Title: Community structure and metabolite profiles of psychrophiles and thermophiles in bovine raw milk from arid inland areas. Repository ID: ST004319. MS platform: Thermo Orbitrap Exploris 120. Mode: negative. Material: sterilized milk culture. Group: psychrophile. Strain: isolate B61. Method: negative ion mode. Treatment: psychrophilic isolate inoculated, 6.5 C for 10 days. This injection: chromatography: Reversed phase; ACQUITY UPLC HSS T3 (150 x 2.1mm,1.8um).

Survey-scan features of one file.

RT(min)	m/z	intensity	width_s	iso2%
5.33	699.2924	7.5e4	5	-
5.33	350.1256	7.1e4	3	-
5.33	115.9209	6.9e4	5	-
5.33	703.2179	6.7e4	2	33
5.33	395.1060	5.6e4	2	-
5.33	349.1917	4.1e4	3	-
5.33	112.9553	4.0e4	34	-
5.33	471.1191	3.3e4	2	-
5.33	292.8371	3.2e4	3	-
5.33	166.0229	2.7e4	26	-
5.33	235.1217	2.5e4	2	-
5.33	427.1112	2.4e4	2	-
5.33	683.0086	2.0e4	2	-
5.33	309.2077	2.0e4	5	-
5.33	475.2001	1.8e4	3	-
5.33	531.1196	1.5e4	2	-
5.34	277.1813	1.4e5	3	-
5.34	397.0786	1.3e5	2	-
5.34	727.2544	1.3e5	2	29
5.34	323.1071	8.8e4	2	-
5.34	522.2500	7.9e4	2	-
5.34	405.0662	7.9e4	2	-
5.34	585.2911	7.8e4	1	-
5.34	406.0905	7.5e4	37	-
5.34	553.2012	6.5e4	2	-
5.34	686.2090	6.2e4	2	-
5.34	561.0986	6.1e4	2	-
5.34	365.1406	5.9e4	4	-
5.34	536.9872	5.9e4	25	-
5.34	125.9003	5.6e4	73	-
5.34	531.3039	5.3e4	1	-
5.34	805.2316	5.1e4	2	-
5.34	137.0246	4.9e4	16	-
5.34	657.2457	4.7e4	4	34
5.34	563.3092	4.5e4	1	-
5.34	355.1117	4.3e4	4	-
5.34	675.4006	3.5e4	2	-
5.34	419.0512	3.4e4	25	-
5.34	394.8680	3.2e4	4	-
5.34	230.9865	2.9e4	2	-
5.34	181.0146	2.9e4	61	-
5.34	330.1663	2.9e4	3	-
5.34	701.2925	2.8e4	4	-
5.34	777.2691	2.6e4	3	-
5.34	489.1781	2.6e4	1	-
5.34	238.8921	2.3e4	18	-
5.34	200.8592	2.1e4	2	-
5.34	590.3538	2.0e4	2	-
5.34	213.0259	1.7e4	5	-
5.34	447.1166	1.4e4	5	-
5.34	393.2683	1.3e4	4	-
5.34	465.0569	6.0e4	12	-
5.34	597.4236	3.8e4	2	-
5.34	355.1876	3.6e4	3	-
5.34	382.1309	2.6e4	5	-
5.34	218.8527	2.6e4	7	-
5.34	459.0451	2.5e4	16	-
5.34	363.0781	2.4e4	2	-
5.34	555.9988	1.7e4	9	-
5.35	275.0417	8.3e4	3	-
5.35	311.2233	6.0e4	8	-
5.35	165.8376	4.3e4	9	-
5.35	163.8406	3.8e4	12	-
5.35	294.9828	3.8e4	3	-
5.35	607.2663	3.4e4	2	-
5.35	437.0708	3.2e4	4	-
5.35	330.9196	3.1e4	8	-
5.35	237.9169	2.3e4	10	-
5.35	264.9449	2.2e4	21	-
5.35	361.0814	2.2e4	6	-
5.35	239.0677	2.2e4	6	-
5.35	394.0182	2.1e4	3	-
5.35	115.0403	2.1e4	22	-
5.35	112.0519	2.0e4	8	-
5.35	162.0492	1.7e4	7	-
5.35	195.9123	1.6e4	7	-
5.35	332.9164	1.5e4	4	-
5.35	175.1162	4.1e4	2	-
5.35	219.1231	4.1e4	2	-
5.35	700.2943	3.6e4	4	-
5.35	125.0247	3.1e4	75	-
5.35	593.1046	2.6e4	5	-
5.35	497.0286	2.5e4	6	-
5.35	271.1203	2.3e4	10	-
5.35	314.8962	2.1e4	10	-
5.35	616.3573	2.0e4	2	-
5.35	287.2233	1.9e4	4	-
5.35	309.9931	1.7e4	5	-
5.35	370.1606	1.7e4	5	-
5.35	236.1057	1.6e4	8	-
5.36	425.1977	1.1e5	2	-
5.36	319.0488	7.2e4	2	-
5.36	606.3293	5.4e4	3	-
5.36	397.0262	3.5e4	3	-
5.36	118.9330	2.8e4	46	-
5.36	773.5356	2.4e4	2	-
5.36	334.0512	2.1e4	11	-
5.36	383.1875	1.9e4	2	-
5.36	285.2077	1.7e4	7	-
5.36	239.0601	1.6e4	3	-
5.36	213.9641	1.4e4	4	-
5.36	315.8944	7.1e4	45	-
5.36	223.0288	5.8e4	3	-
5.36	608.3260	2.9e4	3	-
5.36	194.9178	2.2e4	5	-
5.36	666.3851	2.1e4	2	-
5.36	241.1813	1.8e4	2	-
5.36	387.9706	1.7e4	3	-
5.37	114.9349	1.2e5	2	-
5.37	166.0513	8.0e4	3	-
5.37	594.9645	6.7e4	2	-
5.37	533.0059	3.7e4	16	62
5.37	137.9869	2.1e4	3	-
5.37	381.1742	2.0e4	15	-
5.37	425.0725	2.0e4	4	-
5.37	144.9160	2.0e4	6	-
5.37	355.1585	2.0e4	2	-
5.37	315.0212	1.4e4	4	-
5.38	554.9984	2.8e4	4	-
5.38	325.1485	2.5e4	2	-
5.38	179.0352	2.1e4	8	-
5.38	183.0050	2.0e4	12	-
5.38	631.1566	1.4e4	4	-
5.38	473.0386	8.0e4	20	-
5.38	849.1893	5.8e4	3	-
5.38	606.0331	1.5e4	4	-
5.38	164.9276	1.5e4	3	-
5.38	197.0221	1.5e4	4	-
5.39	275.1691	2.9e4	3	-
5.39	481.2584	2.1e4	1	-
5.39	447.1574	1.6e4	5	-
5.39	647.4666	1.5e4	3	-
5.39	474.2870	1.5e4	3	-
5.39	849.6002	1.4e4	4	-
5.39	118.9271	7.2e4	3	-
5.39	699.1398	6.1e4	2	-
5.39	335.2233	4.3e4	3	-
5.39	212.1042	2.6e4	23	-
5.39	291.1982	2.5e4	6	-
5.39	762.1359	2.5e4	2	-
5.39	286.9868	2.4e4	21	-
5.39	901.0974	2.3e4	2	-
5.39	193.0509	1.6e4	3	-
5.39	356.1724	1.5e4	2	-
5.39	298.2475	1.5e4	5	-
5.40	193.0873	9.4e4	4	-
5.40	635.1263	4.5e4	3	-
5.40	799.0646	3.0e4	3	-
5.40	537.9884	2.5e4	23	-
5.40	182.9889	2.1e4	12	-
5.40	552.1816	2.1e4	10	-
5.40	698.1226	1.6e4	3	-
5.40	735.0512	1.6e4	2	-
5.40	475.2005	1.4e4	3	-
5.40	801.1715	1.1e5	2	-
5.40	273.9723	5.3e4	54	-
5.40	469.2582	4.3e4	3	-
5.40	443.2082	2.0e4	7	-
5.40	258.0236	1.9e4	7	-
5.40	689.1395	1.4e4	2	-
5.40	195.9002	1.4e4	11	-
5.40	180.9896	1.4e4	2	-
5.41	169.0145	1.7e5	80	-
5.41	971.1850	2.9e4	3	-
5.41	591.0610	2.6e4	2	-
5.41	270.9768	2.6e4	32	-
5.41	363.0651	2.2e4	2	-
5.41	317.0892	2.4e4	1	-
5.41	178.0512	2.1e4	7	-
5.41	231.0046	2.0e4	5	-
5.41	198.9546	1.8e4	8	-
5.41	538.9863	1.7e4	3	-
5.41	327.2185	1.5e4	3	-
5.41	337.0158	1.4e4	5	-
5.41	383.0715	1.2e5	3	-
5.41	582.0335	2.2e4	8	-
5.41	324.0221	1.8e4	6	-
5.41	337.2390	1.7e4	1	-
5.42	433.0723	8.1e4	2	-
5.42	407.0874	4.3e4	27	-
5.42	256.8467	3.0e4	11	-
5.42	111.0454	1.9e4	2	-
5.42	183.9890	1.4e4	4	-
5.42	608.4549	1.4e4	2	-
5.43	477.0201	7.6e4	39	-
5.43	533.1380	5.2e4	12	-
5.43	522.2022	4.9e4	3	-
5.43	450.2715	4.2e4	3	-
5.43	367.1919	2.0e4	3	-
5.43	571.1138	1.8e4	2	-
5.43	833.6645	1.8e4	6	-
5.43	116.9228	1.6e4	4	-
5.43	489.0623	1.8e5	2	-
5.43	440.2426	8.8e4	3	42
5.43	177.9034	5.6e4	79	-
5.43	467.2619	3.9e4	4	-
5.43	553.2679	3.6e4	3	-
5.43	461.0081	2.5e4	5	-
5.43	242.1766	1.7e4	6	-
5.43	212.8351	1.7e4	6	-
